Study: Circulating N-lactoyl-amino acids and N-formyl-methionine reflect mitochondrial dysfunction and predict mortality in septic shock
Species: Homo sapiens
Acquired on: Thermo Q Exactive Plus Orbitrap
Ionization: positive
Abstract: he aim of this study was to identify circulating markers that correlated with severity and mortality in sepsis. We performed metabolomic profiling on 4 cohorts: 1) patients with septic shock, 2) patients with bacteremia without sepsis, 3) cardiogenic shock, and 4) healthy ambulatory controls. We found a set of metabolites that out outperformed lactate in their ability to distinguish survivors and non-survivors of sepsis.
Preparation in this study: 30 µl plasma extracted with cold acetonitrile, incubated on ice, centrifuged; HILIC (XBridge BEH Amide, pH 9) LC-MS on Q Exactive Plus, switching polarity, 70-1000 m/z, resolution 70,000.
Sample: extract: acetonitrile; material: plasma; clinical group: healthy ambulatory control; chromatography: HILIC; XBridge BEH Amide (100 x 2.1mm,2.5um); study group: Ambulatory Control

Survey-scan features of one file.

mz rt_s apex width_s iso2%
139.123 876 9.5e4 9 -
218.212 876 6.3e4 5 -
216.099 879 5.3e4 10 -
359.125 880 3.3e5 64 -
339.038 880 1.1e5 47 -
457.161 880 6.0e4 68 -
337.049 880 5.3e4 30 -
315.080 881 4.8e5 31 -
304.300 881 2.0e5 8 -
348.326 881 1.4e5 6 -
396.916 881 1.2e5 44 -
346.311 881 1.2e5 6 -
315.068 881 9.2e4 40 -
330.098 881 8.5e4 72 -
223.045 881 8.3e4 60 -
97.076 881 7.9e4 40 -
120.011 881 7.4e4 102 -
332.331 881 6.4e4 10 -
219.175 881 5.8e4 6 -
342.975 882 4.0e4 56 -
230.248 884 4.1e5 6 -
242.284 884 4.7e4 6 -
270.279 885 5.2e4 8 -
272.295 886 4.2e4 6 -
202.217 888 1.6e5 6 -
174.185 889 4.9e4 8 -
391.961 890 9.7e4 44 -
289.072 892 1.6e5 64 -
360.128 892 4.9e4 66 -
277.072 892 4.8e4 56 -
287.092 892 4.0e4 61 -
191.154 895 1.7e5 16 -
375.099 895 6.7e4 65 -
165.139 897 8.9e4 10 -
400.888 899 8.0e4 57 -
88.076 901 1.1e6 45 -
177.139 901 2.4e5 9 -
199.001 901 1.9e5 13 -
185.165 901 4.3e4 5 -
137.108 902 3.1e5 13 -
120.081 902 2.5e5 12 -
200.997 902 7.7e4 17 -
156.991 903 7.1e4 22 -
136.112 907 5.2e4 8 -
